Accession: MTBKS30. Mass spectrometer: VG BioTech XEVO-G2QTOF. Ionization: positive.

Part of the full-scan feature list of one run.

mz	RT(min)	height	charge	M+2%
353.084	2.84	4.8e2	-	-
535.142	2.84	4.7e2	-	-
137.060	2.84	7.2e2	-	-
313.066	2.84	3.8e2	-	-
406.202	2.85	5.2e2	-	-
356.109	2.85	5.9e2	-	-
736.658	2.85	5.8e2	1	-
469.118	2.85	5.5e2	-	-
245.082	2.85	4.0e2	-	-
1091.255	2.85	3.5e2	-	-
736.649	2.85	6.5e2	1	-
500.134	2.85	5.5e2	-	-
735.657	2.86	4.6e2	-	-
353.089	2.86	4.4e2	-	-
356.101	2.86	4.0e2	-	-
151.038	2.86	3.9e2	-	-
1416.376	2.86	6.4e2	-	-
735.139	2.86	4.9e2	-	-
736.156	2.86	8.0e2	1	-
689.170	2.86	7.6e2	-	-
182.084	2.86	5.8e2	-	-
500.150	2.86	5.3e2	-	-
223.133	2.86	5.2e2	-	-
1089.241	2.86	4.1e2	2	-
182.986	2.86	3.7e2	-	-
706.170	2.86	7.1e2	-	-
726.216	2.86	7.0e2	-	-
712.207	2.86	5.6e2	-	-
1420.386	2.86	3.5e2	-	-
659.155	2.87	3.6e2	-	-
223.136	2.87	5.8e2	-	-
518.130	2.87	6.2e2	1	-
273.057	2.87	5.8e2	-	-
313.072	2.87	4.1e2	-	-
1415.344	2.87	7.4e2	-	-
951.338	2.87	5.0e2	1	-
310.147	2.87	5.5e2	-	-
124.076	2.87	8.0e2	-	-
659.170	2.87	3.9e2	-	-
950.324	2.88	9.4e2	-	-
1419.386	2.88	7.3e2	-	-
110.019	2.88	5.8e2	-	-
387.101	2.88	5.5e2	-	-
736.149	2.88	5.1e2	-	-
164.039	2.88	4.5e2	-	-
267.160	2.88	4.2e2	-	-
205.119	2.88	7.4e2	-	-
223.133	2.88	4.9e2	-	-
735.147	2.88	4.7e2	-	-
803.139	2.88	3.6e2	1	-
205.122	2.88	9.0e2	-	-
516.109	2.88	6.9e2	-	-
1419.359	2.88	5.5e2	-	-
1090.753	2.88	3.5e2	-	-
382.061	2.88	4.7e2	2	-
143.088	2.88	3.9e2	-	-
244.143	2.88	4.3e2	-	-
163.075	2.89	8.2e2	-	-
736.155	2.89	6.6e2	1	-
248.128	2.89	5.6e2	-	-
402.567	2.89	4.2e2	-	-
1415.409	2.89	3.8e2	-	-
694.205	2.89	4.6e2	1	-
125.059	2.89	4.0e2	-	-
341.063	2.89	3.5e2	-	-
735.651	2.89	4.8e2	-	-
267.158	2.89	4.0e2	-	-
1415.347	2.90	5.6e2	-	-
1418.361	2.90	5.1e2	-	-
387.106	2.90	4.5e2	-	-
1089.744	2.90	4.0e2	2	-
694.195	2.90	4.1e2	-	-
745.138	2.90	3.6e2	-	-
706.168	2.90	6.9e2	-	-
179.071	2.90	4.1e2	-	-
1416.355	2.90	3.6e2	-	-
693.182	2.91	9.2e2	-	-
595.258	2.91	7.9e2	-	-
689.183	2.91	4.9e2	-	-
1419.367	2.91	3.5e2	-	-
280.116	2.91	5.8e2	-	-
726.232	2.91	4.6e2	-	-
487.111	2.91	3.7e2	-	-
693.210	2.91	7.5e2	1	-
1416.392	2.91	5.1e2	-	-
404.190	2.91	3.5e2	-	-
295.114	2.92	4.8e2	-	-
535.147	2.92	4.0e2	-	-
182.982	2.92	3.7e2	-	-
516.128	2.92	5.6e2	-	-
273.061	2.92	5.3e2	-	-
448.109	2.92	3.9e2	-	-
492.224	2.93	5.7e2	-	-
630.165	2.93	5.6e2	-	-
747.161	2.93	4.2e2	-	-
295.061	2.93	1.0e3	-	-
1335.350	2.93	7.0e2	-	-
193.070	2.93	5.1e2	-	-
1335.364	2.94	5.1e2	-	-
303.049	2.94	7.5e2	-	-
467.109	2.94	5.9e2	-	-
189.091	2.94	6.9e2	-	-
224.130	2.94	4.4e2	-	-
535.139	2.94	3.6e2	-	-
708.175	2.95	4.6e2	-	-
223.133	2.95	5.8e2	-	-
165.090	2.95	3.9e2	-	-
147.079	2.95	4.4e2	-	-
337.095	2.95	4.6e2	-	-
205.123	2.96	7.8e2	-	-
139.040	2.96	4.6e2	-	-
630.165	2.96	4.3e2	-	-
179.034	2.96	4.5e2	-	-
517.119	2.96	3.5e2	-	-
706.167	2.96	3.5e2	-	-
337.100	2.96	3.5e2	-	-
327.109	2.96	4.8e2	-	-
209.045	2.96	3.8e2	-	-
319.082	2.97	3.8e2	-	-
353.085	2.97	8.6e2	-	-
708.179	2.97	5.1e2	-	-
337.092	2.97	6.2e2	1	-
193.072	2.97	3.8e2	-	-
193.070	2.97	3.9e2	-	-
629.177	2.98	7.7e2	1	-
705.164	2.98	6.7e2	-	-
135.044	2.98	4.6e2	-	-
726.223	2.98	3.9e2	-	-
139.038	2.98	4.4e2	-	-
265.151	2.98	7.1e2	-	-
316.137	2.98	4.6e2	-	-
323.127	2.98	3.8e2	-	-
341.137	2.98	3.8e2	-	-
629.162	2.98	7.8e2	-	-
341.142	2.98	3.7e2	-	-
157.049	2.99	4.9e2	-	-
182.985	2.99	3.5e2	-	-
316.133	2.99	3.6e2	-	-
265.154	2.99	1.1e3	-	-
158.961	2.99	1.0e3	-	-
648.210	3.00	1.0e3	1	-
273.064	3.00	5.6e2	-	-
365.140	3.00	5.1e2	-	-
518.128	3.00	5.0e2	-	-
450.198	3.00	3.5e2	-	-
193.085	3.00	8.0e2	-	-
516.120	3.00	4.2e2	-	-
161.059	3.00	9.6e2	-	-
177.057	3.01	4.0e2	-	-
225.147	3.01	6.9e2	-	-
273.059	3.01	6.3e2	-	-
450.192	3.01	5.1e2	-	-
708.185	3.01	4.0e2	-	-
693.206	3.02	5.6e2	-	-
705.161	3.02	5.5e2	-	-
628.165	3.02	5.1e2	-	-
711.195	3.02	4.3e2	-	-
365.137	3.02	9.3e2	-	-
493.215	3.02	7.2e2	-	-
450.201	3.02	4.1e2	-	-
693.182	3.02	3.9e2	-	-
209.152	3.03	9.5e2	-	-
365.133	3.03	5.8e2	-	-
471.125	3.03	4.9e2	-	-
153.127	3.03	3.8e2	-	-
130.967	3.03	3.7e2	-	-
535.144	3.03	1.0e3	-	-
130.158	3.03	9.4e2	-	-
705.176	3.03	4.2e2	-	-
628.159	3.03	4.0e2	-	-
447.114	3.03	7.7e2	-	-
579.207	3.03	6.7e2	-	-
197.080	3.03	5.5e2	-	-
693.195	3.03	9.3e2	-	-
347.128	3.03	9.3e2	-	-
156.101	3.03	6.6e2	-	-
147.043	3.03	5.6e2	-	-
265.155	3.03	7.1e2	-	-
478.654	3.03	4.2e2	-	-
301.043	3.03	5.9e2	-	-
207.065	3.04	6.1e2	-	-
478.151	3.04	7.1e2	-	-
149.075	3.04	7.1e2	-	-
693.218	3.04	6.0e2	-	-
357.101	3.04	5.9e2	-	-
443.227	3.04	9.4e2	-	-
762.110	3.05	5.8e2	-	-
403.189	3.05	1.1e3	-	-
499.189	3.05	7.3e2	-	-
347.125	3.05	5.3e2	-	-
762.099	3.05	4.1e2	-	-
543.133	3.05	9.2e2	-	-
1117.186	3.05	5.4e2	-	-
543.628	3.05	5.3e2	-	-
627.158	3.05	4.9e2	-	-
551.627	3.05	4.5e2	-	-
337.083	3.05	4.5e2	-	-
443.241	3.05	3.6e2	-	-
1063.292	3.05	4.4e2	1	-
747.153	3.06	3.9e2	-	-
